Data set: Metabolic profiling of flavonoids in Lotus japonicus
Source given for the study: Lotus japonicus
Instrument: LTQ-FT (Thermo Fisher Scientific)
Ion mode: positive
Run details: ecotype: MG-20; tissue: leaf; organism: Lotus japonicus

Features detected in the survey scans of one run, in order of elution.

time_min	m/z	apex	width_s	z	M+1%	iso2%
20.49	411.1990	1.7e4	11	-	-	-
20.55	295.2684	7.2e4	12	-	-	-
20.65	260.1138	3.4e4	12	-	-	-
20.67	294.2609	2.6e4	14	-	-	-
20.68	250.2103	4.1e4	17	-	-	-
20.78	469.3557	1.0e5	88	-	-	-
20.78	272.1924	4.1e4	22	-	-	-
20.86	295.2684	7.2e4	6	-	-	-
20.87	540.6146	2.2e4	158	-	-	-
20.89	267.2370	2.4e4	22	-	-	-
20.94	260.1139	2.4e4	46	-	-	-
20.99	295.2684	7.4e4	13	-	-	-
20.99	378.0306	1.8e4	108	-	-	-
21.04	322.2964	1.5e4	31	1	22	-
21.05	272.1924	3.9e4	29	-	-	-
21.07	470.3590	3.5e4	86	-	-	-
21.15	250.2104	3.9e4	13	-	-	-
21.16	295.2684	7.3e4	5	-	-	-
21.19	284.2078	1.8e4	8	-	-	-
21.29	261.1318	3.0e4	4	-	-	-
21.31	295.2684	6.5e4	36	-	-	-
21.34	256.1764	3.7e4	5	-	-	-
21.34	285.2111	1.9e4	5	-	-	-
21.37	267.2369	2.5e4	15	-	-	-
21.37	540.9492	1.8e4	156	-	-	-
21.42	284.2037	2.1e4	4	-	-	-
21.45	250.2103	3.5e4	5	-	-	-
21.53	250.2103	2.9e4	5	-	-	-
21.64	252.2179	7.1e4	9	-	-	-
21.64	294.2608	1.9e4	5	1	20	-
21.64	262.1357	1.7e4	7	-	-	-
21.67	250.2103	3.6e4	11	-	-	-
21.72	284.2040	3.0e4	10	-	-	-
21.76	252.2179	7.1e4	5	-	-	-
21.79	250.2103	3.4e4	6	-	-	-
21.86	252.2179	7.5e4	6	-	-	-
21.91	294.2609	2.0e4	14	-	-	-
21.92	285.2111	3.4e4	8	-	-	-
21.95	250.2103	3.3e4	8	-	-	-
22.02	250.2103	4.0e4	17	-	-	-
22.03	295.2684	6.8e4	33	-	-	-
22.07	272.1924	4.0e4	8	-	-	-
22.11	294.2608	2.3e4	17	-	-	-
22.14	285.2112	1.9e4	10	-	-	-
22.21	328.2495	3.2e4	13	1	19	-
22.22	370.2966	1.0e5	12	1	21	-
22.22	360.2395	3.5e4	12	1	20	-
22.24	470.3590	2.6e4	44	-	-	-
22.27	256.1764	3.2e4	5	-	-	-
22.30	261.1319	6.5e4	25	-	-	-
22.35	469.3557	8.3e4	48	-	-	-
22.45	267.2370	2.3e4	25	-	-	-
22.47	272.1924	4.1e4	24	-	-	-
22.47	256.1764	2.7e4	11	-	-	-
22.47	505.3633	2.4e4	62	-	-	-
22.48	294.2612	2.4e4	15	-	-	-
22.51	464.2193	1.7e4	8	-	-	-
22.54	284.1114	6.3e4	3	-	-	-
22.54	279.1558	4.5e4	4	-	-	-
22.54	267.2369	2.5e4	7	-	-	-
22.54	281.1024	2.1e4	5	-	-	-
22.58	252.2179	9.6e4	47	1	13	-
22.58	250.2103	4.3e4	19	-	-	-
22.58	376.0338	2.1e4	107	-	-	-
22.58	812.9959	1.9e4	7	-	-	-
22.58	413.0728	1.8e4	7	-	-	-
22.58	1119.7357	1.7e4	16	1	49	-
22.59	816.9903	5.2e4	7	1	26	60
22.59	281.1032	4.8e4	6	2	30	-
22.59	814.9931	4.6e4	7	1	31	-
22.59	411.0761	4.2e4	7	-	-	-
22.59	757.2232	4.1e4	8	1	35	-
22.59	425.6463	2.5e4	8	-	-	-
22.61	285.1149	7.0e4	4	-	-	-
22.61	412.1666	4.3e4	8	-	-	-
22.61	480.9862	3.5e4	20	-	-	-
22.61	313.5999	1.6e4	5	-	-	-
22.62	607.2063	4.2e4	7	-	-	-
22.62	303.1561	3.7e4	5	-	-	-
22.62	1125.6935	3.5e4	42	-	-	-
22.62	611.2904	2.2e4	72	-	-	-
22.62	631.1732	1.7e4	6	-	-	-
22.64	672.7701	4.4e4	5	-	-	-
22.64	554.1968	2.2e4	7	-	-	-
22.64	684.7522	2.2e4	4	-	-	-
22.65	576.1653	6.8e4	23	1	25	-
22.65	837.2903	4.2e4	20	-	-	-
22.65	425.1485	1.7e4	13	-	-	-
22.67	811.8395	8.3e4	17	-	-	-
22.67	549.2158	2.3e4	20	-	-	-
22.67	674.7862	2.2e4	17	-	-	-
22.67	550.2012	2.1e4	20	-	-	-
22.67	557.2113	2.1e4	18	-	-	-
22.67	378.0310	2.1e4	47	-	-	-
22.67	424.1759	1.8e4	6	-	-	-
22.68	336.3973	2.8e4	11	-	-	-
22.68	587.2247	2.7e4	20	-	-	-
22.68	401.6769	2.2e4	16	-	-	-
22.68	756.7988	2.2e4	5	-	-	-
22.68	336.6462	2.2e4	12	-	-	-
22.68	941.3982	2.1e4	15	-	-	-
22.68	342.3871	1.8e4	16	-	-	-
22.68	261.6318	1.5e4	14	-	-	-
22.70	828.3432	6.9e4	20	-	-	-
22.70	336.3953	3.7e4	16	-	-	-
22.70	524.2353	2.4e4	8	-	-	-
22.70	679.7777	2.2e4	14	-	-	-
22.71	551.2163	5.3e4	17	-	-	-
22.71	665.3021	3.4e4	18	-	-	-
22.71	675.7980	3.0e4	16	-	-	-
22.71	281.1607	2.4e4	12	-	-	-
22.71	795.8650	2.1e4	13	-	-	-
22.71	401.9282	2.0e4	15	-	-	-
22.73	941.9008	4.9e4	12	-	-	-
22.73	945.8988	4.8e4	15	2	101	-
22.73	1077.4645	2.7e4	14	-	-	-
22.73	523.2854	2.0e4	8	-	-	-
22.73	536.2015	1.8e4	9	-	-	-
22.73	277.1054	1.8e4	17	-	-	-
22.73	544.2230	1.8e4	16	-	-	-
22.73	279.1499	1.7e4	14	-	-	-
22.74	523.2690	8.6e4	10	1	13	-
22.74	672.7709	6.1e4	15	-	-	-
22.74	810.8344	4.9e4	15	-	-	-
22.74	272.6182	4.8e4	15	-	-	-
22.74	325.1147	3.6e4	12	-	-	-
22.74	796.8596	2.4e4	11	-	-	-
22.74	945.9310	1.9e4	15	2	103	-
22.74	680.2830	1.8e4	12	-	-	-
22.74	336.3910	1.8e4	18	-	-	-
22.76	284.1087	8.9e4	11	1	10	-
22.76	300.0859	5.7e4	18	-	-	-
22.76	815.8683	2.9e4	16	-	-	-
22.76	870.4097	2.9e4	25	-	-	-
22.76	1076.4615	2.7e4	12	2	83	-
22.76	613.2239	2.5e4	20	-	-	-
22.76	551.7162	2.1e4	17	-	-	-
22.76	948.3975	2.1e4	14	-	-	-
22.76	1195.5449	2.0e4	8	-	-	-
22.77	325.1388	7.6e4	16	-	-	-
22.77	674.2940	6.6e4	18	-	-	-
22.77	942.4027	3.5e4	13	-	-	-
22.77	420.1528	2.3e4	23	-	-	-
22.77	277.1061	2.1e4	12	-	-	-
22.77	795.3624	1.9e4	13	-	-	-
22.77	676.2996	1.7e4	5	-	-	-
22.79	664.8008	5.4e4	17	-	-	-
22.79	680.2707	5.1e4	17	-	-	-
22.79	1064.4789	4.1e4	17	2	107	-
22.79	561.2097	3.4e4	14	-	-	-
22.79	682.2788	3.0e4	17	-	-	-
22.79	806.3623	2.9e4	11	-	-	-
22.79	1077.9655	2.4e4	9	2	74	-
22.79	553.7110	2.3e4	13	-	-	-
22.79	334.1878	2.2e4	11	-	-	-
22.79	271.1147	2.2e4	17	-	-	-
22.79	401.6801	1.9e4	15	-	-	-
22.80	567.2181	8.6e4	23	1	30	-
22.80	673.2732	3.8e4	16	2	42	-
22.80	947.8987	3.0e4	16	-	-	-
22.80	534.2380	3.0e4	20	2	69	-
22.80	829.3465	2.6e4	18	-	-	-
22.80	796.3555	2.4e4	8	-	-	-
22.80	812.8409	2.2e4	9	-	-	-
22.80	680.7571	2.2e4	8	2	58	-
22.80	271.1137	2.0e4	15	-	-	-
22.80	272.6154	1.9e4	18	-	-	-
22.80	336.6479	1.9e4	5	-	-	-
22.80	672.7611	1.8e4	7	-	-	-
22.80	555.1965	1.7e4	16	-	-	-
22.82	681.7779	9.3e4	17	-	-	-
22.82	804.8565	7.0e4	16	-	-	-
22.82	363.0940	2.8e4	8	-	-	-
22.82	547.2420	2.6e4	17	-	-	-
22.82	543.7320	2.5e4	15	-	-	-
22.82	685.2559	2.2e4	18	-	-	-
22.82	260.1140	1.8e4	32	-	-	-
22.82	261.6210	1.6e4	5	-	-	-
22.82	275.1074	1.5e4	16	-	-	-
22.83	272.6190	3.9e4	6	-	-	-
22.83	549.7137	2.6e4	15	-	-	-
22.83	270.1406	2.6e4	14	-	-	-
22.83	546.2269	1.5e4	14	-	-	-
22.85	815.3668	4.1e4	16	-	-	-
22.85	425.6459	3.4e4	10	-	-	-
22.86	250.2106	5.4e4	18	-	-	-
22.86	391.2859	2.8e4	294	-	-	-
22.86	871.4122	1.7e4	23	-	-	-
22.88	808.3359	4.2e4	21	-	-	-
22.88	623.1784	1.7e4	7	-	-	-
22.89	423.6482	7.4e4	25	2	41	-
22.89	419.6511	5.6e4	25	-	-	-
22.89	424.6468	5.0e4	24	-	-	-
22.89	1118.7303	2.4e4	77	-	-	-
22.89	631.1728	2.0e4	10	-	-	-
22.91	284.2081	7.8e4	10	-	-	-
22.91	478.9889	3.1e4	14	-	-	-
22.92	482.9835	2.3e4	15	-	-	-
22.92	301.6167	2.1e4	8	-	-	-
22.94	281.1032	5.0e4	8	-	-	-
22.94	272.1925	3.9e4	10	-	-	-
22.94	411.0761	3.7e4	11	-	-	-
22.94	267.2372	3.4e4	16	-	-	-
22.94	818.9871	2.4e4	10	-	-	-
22.94	413.0730	2.1e4	11	-	-	-
22.94	378.0309	2.0e4	26	-	-	-
22.96	814.9930	6.1e4	8	1	30	93
22.96	261.1319	5.2e4	8	-	-	-
22.96	812.9958	2.3e4	8	-	-	-
22.96	313.6000	2.0e4	11	-	-	-
22.97	284.2079	7.9e4	10	-	-	-
22.97	377.0430	6.5e4	278	-	-	-
23.03	272.1924	3.8e4	5	-	-	-
23.10	540.6147	2.4e4	98	-	-	-
23.10	304.1402	1.8e4	8	-	-	-
23.13	284.2078	7.8e4	7	1	16	-
23.13	388.1254	2.4e4	11	-	-	-
23.13	342.2149	1.9e4	8	-	-	-
23.21	261.1319	4.2e4	27	-	-	-
23.21	267.2370	2.6e4	24	-	-	-
23.25	540.9493	2.1e4	60	-	-	-
23.29	252.2179	9.1e4	22	-	-	-
23.29	469.3557	9.1e4	63	-	-	-
23.29	272.1924	4.4e4	15	-	-	-
23.30	295.2684	7.1e4	25	-	-	-
23.40	284.2078	7.8e4	17	1	16	-
23.41	1146.7613	1.6e4	13	-	-	-
23.43	295.2684	6.7e4	9	-	-	-
23.43	816.9889	3.1e4	11	-	-	-
23.43	814.9920	2.7e4	12	-	-	-
23.43	411.1990	2.3e4	10	-	-	-
23.44	416.1545	2.4e4	9	-	-	-
23.46	1124.6893	8.3e4	69	-	-	-
23.46	601.2130	1.7e4	7	-	-	-
23.48	818.9861	1.5e4	12	1	39	-
23.49	272.1924	4.1e4	9	-	-	-
23.49	250.2103	4.0e4	10	-	-	-
23.54	284.2078	7.3e4	9	1	12	-
23.54	470.3591	2.8e4	61	1	19	-
23.61	294.2611	2.2e4	6	-	-	-
23.65	250.2103	4.3e4	11	-	-	-
23.73	711.9515	2.2e4	6	-	-	-
23.75	284.2079	7.8e4	33	1	17	-
23.75	378.0309	2.3e4	48	-	-	-
23.78	295.2684	8.6e4	9	-	-	-
23.78	761.6127	2.9e4	13	-	-	-
23.78	271.1855	2.1e4	56	-	-	-
23.78	890.7169	1.9e4	9	-	-	-
23.78	762.0138	1.7e4	11	-	-	-
23.79	889.2136	6.2e4	13	1	77	-
23.79	296.6560	1.6e4	14	-	-	-
23.79	441.2099	1.5e4	10	-	-	-
23.81	759.1988	3.1e4	7	-	-	-
23.81	761.4123	2.8e4	13	-	-	-
23.81	634.8453	2.5e4	12	-	-	-
23.81	376.0339	2.4e4	60	-	-	-
23.81	632.4987	2.4e4	8	-	-	-
23.81	633.1668	2.0e4	10	-	-	-
23.81	296.6565	1.9e4	12	-	-	-
23.81	296.7409	1.8e4	10	-	-	-
23.81	355.8869	1.6e4	11	-	-	-
23.81	595.9772	1.6e4	11	-	-	-
23.82	261.1319	4.1e4	18	-	-	-
23.82	632.6659	3.7e4	10	3	100	-
23.82	634.6781	2.6e4	12	3	100	-
23.82	758.9980	2.6e4	8	-	-	-
23.82	759.3998	2.5e4	7	-	-	-
23.82	627.6697	2.0e4	10	-	-	-
23.84	250.2104	5.0e4	15	-	-	-
23.84	761.8135	2.4e4	10	-	-	-
23.84	296.7395	1.7e4	12	-	-	-
23.85	632.8330	4.1e4	9	-	-	-
23.85	267.2370	3.2e4	45	-	-	-
23.85	711.5514	1.8e4	11	1	64	-
23.85	322.2965	1.6e4	120	-	-	-
23.87	300.2029	3.9e4	4	-	-	-
23.89	305.1582	8.1e4	4	-	-	-
23.95	459.1517	2.3e4	10	-	-	-
23.98	250.2103	3.9e4	10	-	-	-
23.98	773.2173	2.1e4	7	1	34	-
23.99	378.2099	2.1e4	6	-	-	-
24.01	300.1997	2.2e4	6	-	-	-
24.06	321.1323	3.6e4	19	-	-	-
24.06	345.1319	1.5e4	8	-	-	-
24.10	306.1616	5.4e4	17	-	-	-
24.12	272.1924	4.1e4	7	-	-	-
24.16	793.4099	7.0e4	11	2	52	-
24.16	793.1595	4.3e4	11	-	-	-
24.16	305.1541	1.7e4	7	-	-	-
24.16	948.9447	1.6e4	6	2	67	-
24.21	635.5307	9.0e4	10	-	-	-
24.21	252.2179	8.5e4	7	-	-	-
24.21	529.6097	7.5e4	12	-	-	-
24.21	793.6608	6.4e4	10	-	-	-
24.21	284.2078	5.3e4	5	-	-	-
24.21	250.2104	4.2e4	12	-	-	-
24.21	684.7695	2.6e4	8	-	-	-
24.21	684.5694	2.2e4	8	-	-	-
24.21	794.1616	2.0e4	10	-	-	-
24.21	378.0307	1.6e4	11	-	-	-
24.21	529.9438	1.6e4	13	-	-	-
24.26	376.0340	1.9e4	24	-	-	-
24.27	295.2684	6.7e4	10	-	-	-
24.29	294.2608	2.1e4	4	-	-	-
24.31	284.2078	5.5e4	5	-	-	-
24.32	773.2172	8.1e4	8	1	32	10
24.32	795.1991	1.8e4	7	1	33	-
24.35	252.2179	8.3e4	6	-	-	-
24.35	413.1432	2.6e4	7	-	-	-
24.37	272.1924	4.5e4	22	-	-	-
24.37	250.2103	4.0e4	11	-	-	-
24.41	295.2683	6.3e4	10	-	-	-
24.43	284.2078	5.2e4	10	-	-	-
24.43	416.2339	2.2e4	8	2	32	-
24.48	267.2370	2.5e4	9	-	-	-
24.49	294.2610	2.0e4	10	-	-	-
24.53	250.2104	3.7e4	10	-	-	-
24.53	470.3590	2.2e4	24	-	-	-
24.53	376.0337	1.9e4	11	-	-	-
24.53	378.0308	1.8e4	42	-	-	-
24.53	447.1516	1.7e4	6	-	-	-
24.54	252.2179	9.1e4	25	-	-	-
24.54	295.2684	6.3e4	9	-	-	-
24.57	284.2078	5.1e4	9	-	-	-
24.61	543.2210	2.3e4	7	1	24	-
24.62	261.1319	2.9e4	12	-	-	-
24.64	638.2226	3.4e4	9	1	39	-
24.64	409.1818	2.6e4	4	-	-	-
24.64	443.2409	2.1e4	11	-	-	-
24.64	483.2359	1.7e4	9	-	-	-
24.65	595.3771	1.7e4	12	1	41	-
24.67	367.2243	2.0e4	11	-	-	-
24.67	817.3720	2.0e4	6	2	74	-
24.67	813.3752	1.8e4	10	-	-	-
24.68	487.2673	3.3e4	10	1	26	-
24.68	399.2143	2.1e4	12	-	-	-
24.68	355.1879	1.8e4	11	-	-	-
24.70	623.2116	3.3e4	9	1	28	-
24.72	261.1319	3.1e4	14	-	-	-
24.73	543.2575	5.5e4	8	1	28	-
24.73	272.1924	4.2e4	21	-	-	-
24.73	376.0340	1.9e4	21	-	-	-
24.76	305.1583	7.7e4	10	-	-	-
24.79	295.2684	6.2e4	9	-	-	-
24.79	300.2029	5.6e4	18	-	-	-
24.79	448.1959	4.3e4	9	1	20	-
24.79	651.2429	2.8e4	8	1	30	-
24.79	267.2370	2.6e4	19	-	-	-
24.83	252.2179	8.3e4	4	1	15	-
24.83	284.2078	4.7e4	4	-	-	-
24.84	328.2343	9.9e4	10	-	-	-
24.86	294.2610	2.1e4	6	-	-	-
24.91	295.2684	7.1e4	22	1	9	-
24.94	267.2370	2.3e4	8	-	-	-
24.95	261.1319	2.7e4	10	-	-	-
24.97	272.1924	4.8e4	16	1	6	-
24.98	271.1854	1.7e4	40	-	-	-
25.05	272.1924	4.8e4	9	-	-	-
25.07	294.2611	2.3e4	13	-	-	-
25.13	422.2402	1.7e4	9	-	-	-
25.14	252.2179	9.1e4	10	1	14	-
25.14	250.2104	4.3e4	29	-	-	-
25.14	505.3634	3.2e4	147	-	-	-
25.14	267.2370	2.8e4	43	-	-	-
25.14	294.2611	2.2e4	12	-	-	-
25.18	300.2029	4.2e4	9	-	-	-
25.21	295.2684	6.6e4	4	1	10	-
25.21	284.2078	5.3e4	36	-	-	-
25.25	250.2103	4.2e4	6	-	-	-
25.25	283.1763	2.1e4	53	-	-	-
25.29	295.2684	6.4e4	4	-	-	-
25.30	397.0757	4.2e4	10	-	-	-
25.35	378.0307	2.0e4	62	-	-	-
25.38	295.2684	6.5e4	12	-	-	-
25.38	250.2103	4.2e4	12	-	-	-
25.38	278.9964	1.9e4	7	-	-	-
25.41	564.1011	2.2e4	9	-	-	-
25.41	376.0338	2.2e4	43	-	-	-
25.41	814.9921	1.8e4	15	-	-	-
25.43	413.0186	3.7e4	10	-	-	-
25.43	389.0520	3.4e4	10	-	-	-
25.43	415.0156	2.5e4	10	-	-	-
25.43	816.9892	2.1e4	13	1	22	-
25.43	365.1222	1.8e4	9	-	-	-
25.43	612.2114	1.6e4	14	1	31	-
25.43	417.0144	1.6e4	10	-	-	-
25.45	405.0244	3.3e4	10	-	-	-
25.45	278.9965	2.5e4	8	-	-	-
25.45	395.0693	1.7e4	10	-	-	-
25.46	300.2029	4.3e4	11	-	-	-
25.48	595.1685	2.7e4	7	1	24	-
25.49	723.2507	4.2e4	7	1	33	-
25.49	718.2952	4.0e4	7	1	33	-
25.51	521.2041	5.4e4	7	1	24	-
25.54	252.2179	9.1e4	24	-	-	-
25.55	272.1924	4.8e4	28	1	11	-
25.55	476.1784	3.0e4	14	1	25	-
25.57	323.0750	2.7e4	11	-	-	-
25.57	318.1196	1.6e4	9	-	-	-
25.60	295.2684	6.7e4	7	-	-	-
